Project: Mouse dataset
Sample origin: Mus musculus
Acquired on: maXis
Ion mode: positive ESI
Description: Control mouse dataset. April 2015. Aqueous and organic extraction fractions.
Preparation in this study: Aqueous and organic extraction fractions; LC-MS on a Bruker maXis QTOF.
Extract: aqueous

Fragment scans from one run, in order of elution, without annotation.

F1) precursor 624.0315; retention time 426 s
m/z|RA
393.968|4
413.978|2
455.985|2
475.992|4
477.988|5
478.985|2
540.004|13
558.016|4
622.029|100
624.033|4

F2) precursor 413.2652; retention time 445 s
m/z|RA
130.091|14
167.871|14
172.961|13
186.991|12
194.928|14
247.890|13
296.718|13
359.255|13
360.165|14
413.265|100

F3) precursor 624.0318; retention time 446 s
m/z|RA
393.967|3
413.976|2
455.986|3
475.992|2
477.991|5
540.006|14
541.010|2
558.015|4
622.029|100
624.033|3

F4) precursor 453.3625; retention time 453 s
m/z|RA
75.075|14
95.082|13
107.084|17
184.072|15
210.182|100
211.189|21
217.991|13
227.213|26
263.094|13
418.329|16

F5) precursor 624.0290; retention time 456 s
m/z|RA
393.971|4
413.973|3
415.971|2
455.988|3
475.992|4
477.987|6
540.003|14
558.015|5
622.029|100
624.036|3

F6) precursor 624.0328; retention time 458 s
m/z|RA
331.951|2
393.970|4
413.978|2
455.989|3
475.994|3
477.989|6
540.006|15
558.016|7
622.029|100
624.036|3

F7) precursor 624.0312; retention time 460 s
m/z|RA
393.969|4
413.979|3
415.972|3
475.992|3
477.988|7
540.007|13
541.007|3
558.016|5
622.029|100
624.031|3

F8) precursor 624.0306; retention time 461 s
m/z|RA
393.969|3
413.975|2
415.972|3
455.989|4
475.991|3
477.988|4
540.004|15
558.015|6
622.028|100
624.032|3

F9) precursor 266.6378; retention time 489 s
m/z|RA
104.107|53
118.921|51
130.999|34
136.930|94
154.939|43
162.947|64
180.956|47
184.071|100
192.957|44
210.968|35

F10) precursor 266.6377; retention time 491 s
m/z|RA
104.106|39
112.989|39
118.920|56
124.998|43
136.931|83
154.939|74
162.947|45
184.074|100
192.958|43
210.966|31

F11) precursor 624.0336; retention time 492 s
m/z|RA
331.953|2
393.971|3
455.987|3
475.994|3
477.987|4
540.006|14
541.009|2
558.016|5
622.028|100
624.037|3

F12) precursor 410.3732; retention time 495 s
m/z|RA
109.097|21
121.097|16
210.183|17
321.311|14
333.311|21
338.338|34
348.327|32
367.364|16
376.318|100
377.325|27

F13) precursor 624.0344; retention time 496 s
m/z|RA
393.968|3
413.974|2
455.989|3
475.993|4
477.990|4
540.004|11
541.011|3
558.016|5
622.029|100
624.036|2

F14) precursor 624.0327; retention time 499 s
m/z|RA
331.954|2
393.971|3
413.975|2
455.989|3
475.992|2
477.986|6
540.005|13
558.015|4
622.029|100
624.037|3

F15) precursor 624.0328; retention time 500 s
m/z|RA
393.972|3
413.976|2
455.986|3
475.991|4
477.989|7
540.006|12
541.009|2
558.016|5
622.029|100
624.034|2

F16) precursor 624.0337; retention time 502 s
m/z|RA
393.969|4
415.972|3
455.986|3
475.992|2
477.989|7
540.004|12
541.008|2
558.016|5
622.029|100
624.030|3

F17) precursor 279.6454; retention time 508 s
m/z|RA
112.986|35
118.920|42
135.923|26
136.930|83
154.940|41
162.944|93
166.062|39
180.955|40
184.073|100
210.967|26

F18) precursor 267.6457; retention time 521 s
m/z|RA
104.108|33
112.991|60
118.918|47
136.930|100
154.940|34
162.945|71
172.951|20
180.957|41
184.071|91
192.953|24

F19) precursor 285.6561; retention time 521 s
m/z|RA
104.107|42
112.990|39
118.921|35
125.001|31
136.931|75
162.948|65
180.956|50
184.072|100
192.957|71
210.967|51

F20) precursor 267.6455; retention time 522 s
m/z|RA
104.106|100
112.992|73
124.997|60
136.929|92
154.941|69
162.947|82
180.955|57
184.072|97
198.966|45
210.967|61

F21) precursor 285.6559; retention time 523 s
m/z|RA
104.108|41
112.990|45
118.920|41
124.998|35
136.931|57
154.940|45
162.947|52
180.955|28
184.072|100
192.957|34

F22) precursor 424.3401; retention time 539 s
m/z|RA
147.119|16
161.128|21
184.070|44
264.262|19
313.206|31
322.333|19
328.281|20
337.204|19
344.197|18
424.342|100

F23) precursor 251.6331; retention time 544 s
m/z|RA
118.920|43
136.006|11
136.931|100
154.940|48
156.939|11
162.944|11
172.953|25
176.959|16
192.962|13
193.966|11

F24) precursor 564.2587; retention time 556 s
m/z|RA
136.929|32
184.070|38
341.299|18
344.099|17
459.219|42
459.716|21
468.217|33
477.230|100
495.236|29
534.250|23

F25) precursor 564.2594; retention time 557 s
m/z|RA
136.928|44
184.072|100
210.967|31
228.979|31
439.207|32
459.217|67
468.218|42
477.228|88
495.235|32
534.248|33

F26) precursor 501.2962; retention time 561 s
m/z|RA
192.956|16
228.976|12
308.944|12
341.303|45
364.970|13
443.250|12
459.222|13
461.261|100
462.264|13
477.226|23

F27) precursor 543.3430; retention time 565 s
m/z|RA
104.107|31
146.981|35
184.072|13
341.304|23
459.211|5
477.228|6
487.277|100
488.279|14
506.361|6
507.360|4

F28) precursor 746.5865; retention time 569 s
m/z|RA
125.001|7
184.073|100
185.076|8
265.250|6
339.289|9
577.512|10
603.517|10
605.546|38
606.546|10
607.542|7

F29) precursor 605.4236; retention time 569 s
m/z|RA
184.072|10
242.879|7
251.317|6
264.266|8
344.937|6
451.377|8
477.223|10
487.277|7
539.701|8
605.421|100

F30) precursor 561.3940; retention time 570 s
m/z|RA
168.108|7
184.073|18
378.096|7
417.323|8
418.336|8
460.223|7
468.186|7
477.236|8
534.246|10
561.398|100

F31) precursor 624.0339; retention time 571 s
m/z|RA
331.951|2
393.970|3
415.971|3
455.986|3
475.992|3
477.990|5
540.006|13
558.017|5
622.029|100
624.031|2

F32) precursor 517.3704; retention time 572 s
m/z|RA
184.073|6
201.126|6
299.116|6
305.097|6
419.483|6
423.086|8
437.203|6
474.963|6
477.234|10
517.369|100

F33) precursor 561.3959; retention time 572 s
m/z|RA
137.076|6
162.023|7
173.084|7
184.073|13
339.217|11
399.274|7
417.329|9
477.220|11
495.213|7
561.398|100

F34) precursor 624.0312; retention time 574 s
m/z|RA
393.968|5
415.975|2
455.986|3
475.992|3
477.990|6
540.006|15
541.006|3
558.013|5
622.028|100
624.029|3

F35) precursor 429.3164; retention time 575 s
m/z|RA
125.001|9
184.073|12
210.969|9
253.067|8
321.204|19
339.224|10
342.292|7
412.922|7
427.362|9
429.317|100

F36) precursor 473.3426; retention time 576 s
m/z|RA
95.087|10
210.955|10
244.094|9
286.230|10
319.961|8
339.218|9
357.229|12
372.955|9
399.291|8
473.345|100

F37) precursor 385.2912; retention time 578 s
m/z|RA
121.999|8
136.933|13
182.816|9
207.200|10
276.098|8
280.104|8
324.328|8
331.208|11
339.223|14
385.293|100

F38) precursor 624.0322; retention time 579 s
m/z|RA
393.971|4
413.975|2
415.972|3
455.991|3
475.994|4
477.989|5
540.005|14
558.019|5
622.029|100
624.037|4

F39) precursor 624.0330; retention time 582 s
m/z|RA
331.954|2
393.971|3
455.984|3
475.989|3
477.991|4
540.006|12
541.009|2
558.016|5
622.029|100
624.035|4

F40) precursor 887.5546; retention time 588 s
m/z|RA
274.095|14
283.021|26
341.302|42
342.307|24
506.365|12
627.533|94
628.529|46
629.548|100
630.554|17
639.657|12

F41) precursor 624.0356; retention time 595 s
m/z|RA
184.073|3
393.970|2
413.976|3
455.983|3
475.991|4
477.986|5
540.004|12
558.015|5
622.029|100
624.031|3

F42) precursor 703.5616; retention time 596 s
m/z|RA
184.073|100
185.075|13
282.273|10
337.263|9
339.288|43
340.293|10
505.250|8
561.516|9
563.539|16
642.821|7

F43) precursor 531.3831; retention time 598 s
m/z|RA
121.105|10
240.034|9
280.117|9
293.815|9
295.178|11
320.103|10
331.221|11
350.102|9
411.108|9
531.383|100

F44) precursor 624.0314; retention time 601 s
m/z|RA
393.971|2
413.977|2
415.973|2
455.986|4
475.992|3
477.989|5
540.006|14
558.016|5
622.029|100
624.032|4

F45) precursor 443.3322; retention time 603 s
m/z|RA
123.045|12
185.011|23
337.204|14
339.225|12
341.236|17
347.226|12
359.262|16
412.299|12
437.165|14
443.333|100

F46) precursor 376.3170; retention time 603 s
m/z|RA
171.016|14
173.944|12
180.905|12
201.115|12
205.866|12
229.074|12
248.937|13
291.164|12
330.322|13
376.321|100

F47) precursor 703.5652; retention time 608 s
m/z|RA
184.073|100
266.284|8
339.289|43
340.289|18
348.283|10
349.294|9
364.267|12
377.263|8
562.519|8
563.541|8

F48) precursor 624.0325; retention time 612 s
m/z|RA
269.936|2
393.970|4
413.978|2
455.987|2
475.992|3
477.985|4
540.005|11
558.015|6
622.029|100
624.033|4

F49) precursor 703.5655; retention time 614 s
m/z|RA
181.162|7
184.073|100
265.245|7
292.295|7
313.276|15
339.285|21
340.295|9
364.262|18
563.533|10
564.538|7

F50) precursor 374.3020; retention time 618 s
m/z|RA
115.955|13
143.077|11
160.121|11
183.961|11
207.197|11
217.060|11
241.096|11
244.956|12
271.961|13
374.299|100

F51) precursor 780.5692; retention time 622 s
m/z|RA
146.983|31
184.072|100
389.303|18
575.499|9
577.512|12
597.481|8
599.503|11
641.586|14
722.481|11
724.506|11

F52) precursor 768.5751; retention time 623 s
m/z|RA
146.977|23
184.073|100
186.070|20
203.177|19
563.536|33
627.535|60
628.532|18
629.550|24
709.512|29
768.584|45

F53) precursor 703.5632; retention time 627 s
m/z|RA
109.098|6
184.072|100
185.078|12
313.274|6
314.274|9
339.289|21
340.292|6
364.282|8
374.303|9
644.013|7

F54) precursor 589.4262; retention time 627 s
m/z|RA
195.067|13
264.276|22
298.985|14
369.072|14
371.761|13
426.324|17
466.070|14
507.284|13
574.405|15
589.428|100

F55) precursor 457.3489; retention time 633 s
m/z|RA
136.930|14
184.069|16
188.221|10
238.932|10
280.968|12
307.197|9
337.195|13
339.218|12
376.199|9
457.349|100

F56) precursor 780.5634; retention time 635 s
m/z|RA
146.982|51
184.073|100
389.305|23
577.520|27
597.483|20
598.481|15
599.498|35
722.484|15
722.541|16
723.488|47

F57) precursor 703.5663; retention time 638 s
m/z|RA
125.002|5
184.073|100
185.074|7
266.284|5
279.272|5
313.274|10
339.288|34
340.292|6
341.300|7
561.516|5

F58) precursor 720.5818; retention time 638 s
m/z|RA
184.073|100
185.075|8
186.078|6
378.276|7
459.170|6
506.345|7
569.902|6
577.522|18
578.514|6
580.541|10

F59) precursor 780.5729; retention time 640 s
m/z|RA
146.982|34
184.073|100
577.520|10
597.490|10
599.501|10
637.560|12
641.584|9
722.486|10
723.490|23
724.495|12

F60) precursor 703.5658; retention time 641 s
m/z|RA
97.065|7
184.073|100
185.078|17
186.081|6
313.280|9
339.287|26
340.287|13
364.265|6
563.538|13
703.576|7

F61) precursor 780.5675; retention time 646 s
m/z|RA
146.982|44
184.073|100
389.300|38
577.516|15
597.486|19
598.550|20
599.500|31
721.478|14
723.487|27
780.556|25

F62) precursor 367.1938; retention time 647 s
m/z|RA
97.971|13
105.001|9
121.097|9
133.101|11
157.100|10
179.031|12
184.071|9
217.051|12
249.077|11
367.192|100

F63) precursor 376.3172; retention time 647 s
m/z|RA
105.071|7
136.931|7
164.094|6
169.021|6
184.067|6
260.177|7
290.146|7
315.166|6
367.183|7
376.316|100

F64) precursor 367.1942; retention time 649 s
m/z|RA
105.002|12
131.083|8
165.006|9
169.021|11
199.077|8
211.071|8
250.081|11
264.270|8
311.134|8
367.195|100

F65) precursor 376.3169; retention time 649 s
m/z|RA
153.024|12
157.008|12
185.037|11
200.142|11
202.132|11
213.030|11
222.112|13
343.184|12
367.195|15
376.316|100

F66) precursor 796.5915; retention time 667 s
m/z|RA
146.979|7
184.072|100
605.541|7
655.572|7
656.561|8
735.520|11
736.526|7
737.540|6
794.594|11
796.585|7

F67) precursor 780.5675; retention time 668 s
m/z|RA
146.981|50
184.072|100
361.271|9
389.301|14
577.518|13
597.490|14
598.552|8
599.498|21
723.484|15
725.505|8

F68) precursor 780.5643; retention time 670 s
m/z|RA
146.981|72
184.073|100
361.273|14
389.305|14
577.512|28
597.480|20
598.551|20
599.497|31
641.584|14
723.493|32

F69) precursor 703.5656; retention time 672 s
m/z|RA
124.999|5
184.072|100
313.272|13
339.286|20
340.287|12
345.211|5
364.267|8
561.525|9
563.532|11
701.473|5

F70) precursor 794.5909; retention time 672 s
m/z|RA
146.981|14
184.072|100
185.076|22
605.551|26
606.549|52
607.559|18
655.569|11
735.525|11
737.549|12
794.597|17

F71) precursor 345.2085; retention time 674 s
m/z|RA
142.997|9
182.114|9
225.077|13
232.081|8
295.204|8
298.133|8
313.209|11
320.250|12
322.694|9
345.209|100

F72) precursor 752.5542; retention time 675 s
m/z|RA
146.982|42
184.073|100
185.072|37
361.274|47
362.282|29
363.288|43
392.293|26
577.521|36
578.525|35
697.474|63

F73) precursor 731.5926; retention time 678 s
m/z|RA
125.002|3
149.133|4
184.073|100
185.075|7
265.252|3
339.286|21
340.294|4
390.275|3
392.289|4
589.554|3

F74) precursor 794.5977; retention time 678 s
m/z|RA
146.981|15
184.074|100
185.077|14
605.543|14
606.550|46
607.551|13
611.522|10
655.562|13
735.522|22
794.595|23

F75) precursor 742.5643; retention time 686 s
m/z|RA
125.000|5
146.981|7
184.072|100
265.253|4
603.534|16
604.532|5
605.549|24
683.498|9
684.499|5
742.570|9

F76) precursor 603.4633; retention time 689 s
m/z|RA
98.982|11
319.200|17
321.209|100
322.213|28
323.240|9
337.211|10
339.218|91
340.220|16
357.228|33
358.227|12

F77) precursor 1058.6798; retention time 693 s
m/z|RA
264.266|6
282.278|26
518.499|8
536.498|10
554.513|52
555.515|15
556.520|8
572.523|100
573.524|36
574.528|6

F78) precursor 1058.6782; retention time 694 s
m/z|RA
184.073|12
282.278|22
283.275|7
300.287|10
536.501|12
554.510|76
555.516|25
572.522|100
573.525|54
574.523|9

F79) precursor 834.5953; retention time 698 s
m/z|RA
146.982|45
184.072|100
185.076|13
649.511|13
650.578|29
651.532|36
653.549|13
774.567|21
832.572|22
834.594|29

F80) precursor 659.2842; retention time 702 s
m/z|RA
120.087|4
368.075|5
391.168|8
417.778|5
468.764|5
469.738|5
495.293|5
596.401|5
636.389|5
659.285|100

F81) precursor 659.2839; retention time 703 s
m/z|RA
111.980|7
138.055|6
184.072|11
197.124|6
204.085|6
389.273|6
586.479|7
605.581|7
641.516|6
659.286|100

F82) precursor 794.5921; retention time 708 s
m/z|RA
135.116|6
146.982|16
184.073|100
185.077|23
605.548|10
606.551|28
607.562|7
655.555|8
735.534|11
794.591|14

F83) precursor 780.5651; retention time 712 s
m/z|RA
146.981|37
184.073|100
361.271|8
389.301|8
577.516|14
597.484|10
599.499|19
721.471|10
723.486|19
724.498|8

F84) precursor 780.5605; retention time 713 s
m/z|RA
146.981|41
184.072|100
389.304|12
577.525|9
598.558|11
599.499|20
600.498|11
722.544|10
723.487|17
780.556|12

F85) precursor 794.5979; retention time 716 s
m/z|RA
146.982|13
184.073|100
185.076|15
186.078|16
605.546|18
606.552|35
607.560|8
651.536|9
735.525|10
794.601|10

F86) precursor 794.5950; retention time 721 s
m/z|RA
146.979|9
184.072|100
185.077|11
605.546|12
606.553|29
607.555|14
655.561|9
735.522|13
736.527|6
794.605|8

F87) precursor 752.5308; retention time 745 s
m/z|RA
125.002|5
146.983|15
164.005|4
184.072|100
185.073|9
186.078|5
361.273|11
392.289|7
613.542|5
752.533|9

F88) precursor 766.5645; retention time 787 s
m/z|RA
125.001|3
184.073|100
185.076|7
313.270|3
341.303|3
623.502|24
624.505|10
625.510|7
627.533|5
766.567|3

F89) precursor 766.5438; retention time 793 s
m/z|RA
125.002|4
184.073|100
185.076|7
339.288|11
341.302|3
623.500|15
624.506|7
625.518|38
626.523|17
627.530|9

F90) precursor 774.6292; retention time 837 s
m/z|RA
184.073|100
185.075|11
385.272|20
386.276|4
387.291|5
392.294|5
630.550|10
631.557|5
772.603|4
774.629|5

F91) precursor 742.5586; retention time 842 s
m/z|RA
109.101|4
124.999|4
184.073|100
185.076|5
599.508|4
601.521|10
602.521|5
603.533|52
604.536|13
605.543|23

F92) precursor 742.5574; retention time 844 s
m/z|RA
184.073|100
185.074|5
247.239|4
339.289|5
599.506|3
601.517|4
602.519|4
603.531|42
604.535|13
605.547|18

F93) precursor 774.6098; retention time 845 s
m/z|RA
184.073|100
185.077|10
186.078|4
385.273|18
386.273|4
630.555|9
631.570|9
632.563|5
633.566|3
637.532|3

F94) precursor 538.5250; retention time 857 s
m/z|RA
95.083|4
106.932|4
252.270|15
253.270|9
264.268|100
265.271|12
282.277|23
283.285|18
284.294|6
522.532|11

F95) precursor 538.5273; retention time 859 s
m/z|RA
252.267|25
254.272|9
264.268|100
265.271|7
281.291|19
282.278|37
283.283|14
521.505|7
522.523|6
523.516|7

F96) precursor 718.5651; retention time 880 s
m/z|RA
113.095|14
116.991|14
147.115|13
184.072|100
205.865|14
353.299|14
516.344|15
578.532|17
579.532|18
716.984|19

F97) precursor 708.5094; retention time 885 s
m/z|RA
439.201|20
495.265|100
496.268|35
551.328|98
552.333|34
607.392|95
608.393|60
663.451|100
664.457|51
665.456|17

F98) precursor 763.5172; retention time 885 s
m/z|RA
101.072|23
102.074|10
103.071|10
184.072|100
185.071|12
187.079|10
491.395|11
519.651|9
607.383|12
760.590|17

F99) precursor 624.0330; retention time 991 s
m/z|RA
393.969|4
413.972|2
415.973|3
455.983|3
475.991|3
477.988|4
540.006|13
558.016|5
622.029|100
624.035|3

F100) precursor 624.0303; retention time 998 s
m/z|RA
393.969|3
415.970|2
455.985|2
475.993|3
477.989|5
540.005|14
541.005|2
558.013|5
622.029|100
624.034|4

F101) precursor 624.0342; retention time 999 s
m/z|RA
393.968|3
413.976|2
415.972|2
455.984|4
475.993|4
477.989|5
540.005|13
558.015|5
622.028|100
624.032|3
